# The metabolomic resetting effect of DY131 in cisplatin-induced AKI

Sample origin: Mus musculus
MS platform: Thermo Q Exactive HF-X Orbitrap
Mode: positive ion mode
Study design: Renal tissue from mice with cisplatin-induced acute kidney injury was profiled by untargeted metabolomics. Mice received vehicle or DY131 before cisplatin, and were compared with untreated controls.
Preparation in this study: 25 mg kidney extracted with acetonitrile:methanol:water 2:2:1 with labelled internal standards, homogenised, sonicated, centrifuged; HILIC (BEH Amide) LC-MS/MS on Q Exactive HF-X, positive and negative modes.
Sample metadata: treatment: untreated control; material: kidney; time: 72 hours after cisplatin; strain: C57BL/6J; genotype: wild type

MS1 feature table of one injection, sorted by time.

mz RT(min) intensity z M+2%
179.1 8.50 1.7e4 - -
282.2 8.50 1.6e4 - -
288.3 8.52 1.7e5 - -
425.0 8.52 1.4e5 - -
237.2 8.52 6.5e4 - -
82.1 8.52 6.2e4 - -
423.1 8.52 4.9e4 - -
316.2 8.52 3.6e4 - -
273.0 8.52 3.2e4 - -
217.1 8.52 2.5e4 - -
322.2 8.52 1.9e4 - -
295.2 8.52 1.4e4 - -
214.1 8.52 1.4e4 - -
265.1 8.53 2.3e5 - -
379.0 8.53 1.2e5 - -
485.1 8.53 9.4e4 - -
744.1 8.53 7.0e4 - -
223.1 8.53 6.7e4 - -
281.0 8.53 3.4e4 - -
464.1 8.57 6.1e4 - -
619.0 8.58 9.4e4 - -
391.1 8.58 4.2e4 - -
566.0 8.60 1.8e5 - -
277.1 8.60 5.2e4 - -
458.0 8.60 4.8e4 - -
256.3 8.60 4.7e4 - -
412.1 8.60 2.8e4 - -
325.2 8.60 2.5e4 - -
271.1 8.60 2.5e4 - -
505.0 8.60 2.3e4 - -
955.2 8.60 2.1e4 - -
394.1 8.61 1.6e5 - -
474.8 8.61 3.9e4 - -
317.0 8.61 2.9e4 1 -
150.1 8.61 2.7e4 - -
521.0 8.61 1.5e4 - -
179.0 8.61 1.5e4 - -
279.0 8.61 1.4e4 - -
81.0 8.61 9.0e3 - -
363.1 8.63 7.7e4 - -
889.1 8.63 2.8e4 - -
955.5 8.63 1.9e4 - -
259.2 8.64 8.2e4 - -
105.1 8.64 2.6e4 - -
209.2 8.66 4.1e4 - -
292.1 8.66 1.5e4 - -
326.2 8.68 2.3e4 - -
375.2 8.69 8.1e4 - -
133.1 8.69 8.0e4 - -
1036.8 8.69 5.0e4 - -
82.1 8.69 3.5e4 - -
442.7 8.69 2.1e4 - -
947.8 8.69 9.9e3 - -
285.1 8.71 1.1e5 - -
373.9 8.71 1.8e4 - -
251.2 8.71 9.6e3 - -
948.2 8.72 2.4e5 1 -
948.5 8.72 2.1e5 - -
948.7 8.72 1.7e5 - -
948.0 8.72 6.7e4 - -
115.1 8.74 3.7e4 - -
300.8 8.74 1.6e4 - -
205.2 8.76 6.5e4 - -
80.0 8.76 4.7e4 - -
159.1 8.76 4.3e4 - -
333.9 8.76 1.4e4 - -
373.9 8.76 1.4e4 - -
484.3 8.77 2.5e5 1 -
238.2 8.77 3.4e4 - -
244.2 8.77 1.8e4 - -
200.1 8.79 6.3e4 - -
664.8 8.79 4.2e4 - -
665.3 8.79 3.6e4 - -
91.1 8.79 2.3e4 - -
381.7 8.79 2.0e4 - -
210.2 8.79 1.9e4 - -
288.3 8.80 2.0e5 - -
163.1 8.80 1.2e5 - -
225.2 8.80 8.5e4 - -
255.1 8.80 1.7e4 - -
254.1 8.80 1.5e4 - -
135.1 8.80 1.4e4 - -
158.1 8.82 1.1e5 - -
279.7 8.82 4.6e4 - -
326.2 8.82 3.4e4 - -
155.1 8.82 3.2e4 - -
174.5 8.82 2.7e4 - -
284.2 8.82 2.3e4 - -
116.1 8.83 2.6e5 - -
328.7 8.83 1.8e5 - -
329.2 8.83 5.0e4 - -
197.1 8.83 4.6e4 - -
325.2 8.83 2.6e4 - -
298.1 8.83 1.2e4 - -
263.0 8.85 1.7e4 - -
279.0 8.85 1.5e4 - -
253.1 8.85 1.4e4 - -
202.1 8.87 3.1e4 - -
281.2 8.87 1.2e4 - -
81.0 8.87 1.1e4 - -
260.2 8.88 1.2e5 - -
191.1 8.88 3.9e4 - -
260.0 8.88 2.4e4 - -
280.2 8.88 2.4e4 - -
289.2 8.90 2.9e4 - -
310.2 8.91 6.9e4 - -
301.2 8.91 6.6e4 - -
182.1 8.93 4.2e4 - -
933.5 8.93 3.8e4 - -
320.2 8.93 3.5e4 - -
191.1 8.95 4.9e4 - -
419.3 8.95 3.2e4 - -
279.1 8.95 1.9e4 - -
178.1 8.95 1.8e4 - -
196.0 8.95 1.6e4 - -
253.2 8.95 9.9e3 - -
129.1 8.96 9.9e4 - -
209.2 8.96 6.8e4 - -
878.6 8.96 5.8e4 - -
187.1 8.96 4.0e4 - -
799.1 8.96 3.0e4 - -
891.2 8.96 2.5e4 - -
179.1 8.96 2.2e4 - -
886.6 8.96 1.7e4 - -
976.3 8.98 7.3e4 - -
878.7 8.98 6.6e4 - -
976.2 8.98 6.0e4 - -
879.0 8.98 5.8e4 - -
810.6 8.98 4.2e4 - -
990.9 8.98 4.2e4 - -
891.4 8.98 3.1e4 - -
886.2 8.98 2.3e4 - -
277.1 8.98 2.2e4 - -
302.9 8.98 1.2e4 - -
891.8 8.99 4.0e4 - -
240.1 8.99 2.5e4 - -
311.2 8.99 2.0e4 - -
165.0 9.01 2.1e5 - -
218.1 9.01 7.1e4 - -
255.1 9.01 1.3e4 - -
196.1 9.01 1.0e4 - -
225.2 9.03 8.8e4 - -
380.9 9.03 1.5e4 - -
290.2 9.03 1.1e4 - -
434.7 9.04 1.8e5 1 -
435.2 9.04 1.0e5 - -
289.3 9.04 3.3e4 - -
242.2 9.04 2.3e4 - -
297.1 9.04 2.0e4 - -
244.2 9.04 2.0e4 - -
189.0 9.04 1.8e4 - -
316.9 9.04 1.7e4 - -
340.0 9.04 1.7e4 - -
325.2 9.06 2.9e4 - -
225.2 9.09 9.0e4 - -
492.3 9.09 6.8e4 - -
177.1 9.09 1.9e4 - -
312.5 9.09 1.5e4 - -
491.8 9.11 1.5e5 - -
256.3 9.11 2.7e4 - -
107.1 9.11 2.3e4 - -
105.1 9.11 2.2e4 - -
179.1 9.11 1.9e4 - -
214.1 9.11 1.3e4 - -
161.1 9.12 3.8e5 - -
427.7 9.12 1.8e5 - -
385.7 9.12 1.3e5 - -
310.2 9.12 7.6e4 - -
428.2 9.12 6.8e4 - -
193.1 9.12 6.3e4 - -
386.2 9.12 4.9e4 - -
199.0 9.12 3.4e4 - -
203.1 9.12 3.0e4 - -
263.0 9.12 1.7e4 - -
255.1 9.12 1.6e4 - -
267.1 9.12 1.3e4 - -
537.2 9.12 1.0e4 - -
188.2 9.14 3.3e5 - -
165.0 9.14 2.3e5 - -
237.2 9.14 8.6e4 - -
153.1 9.14 8.3e4 - -
258.1 9.14 7.5e4 - -
337.1 9.14 6.1e4 - -
117.1 9.14 3.6e4 - -
151.1 9.14 2.9e4 - -
85.1 9.14 2.3e4 - -
292.2 9.14 2.1e4 - -
300.9 9.14 1.7e4 - -
317.0 9.14 1.6e4 - -
192.1 9.14 1.1e4 - -
304.1 9.14 1.0e4 - -
234.1 9.15 4.0e4 - -
485.3 9.15 3.7e4 - -
484.8 9.17 1.1e5 - -
214.6 9.17 3.8e4 - -
215.1 9.17 1.5e4 - -
179.1 9.18 8.5e4 - -
310.2 9.18 6.8e4 - -
209.2 9.18 6.3e4 - -
186.1 9.18 6.0e4 - -
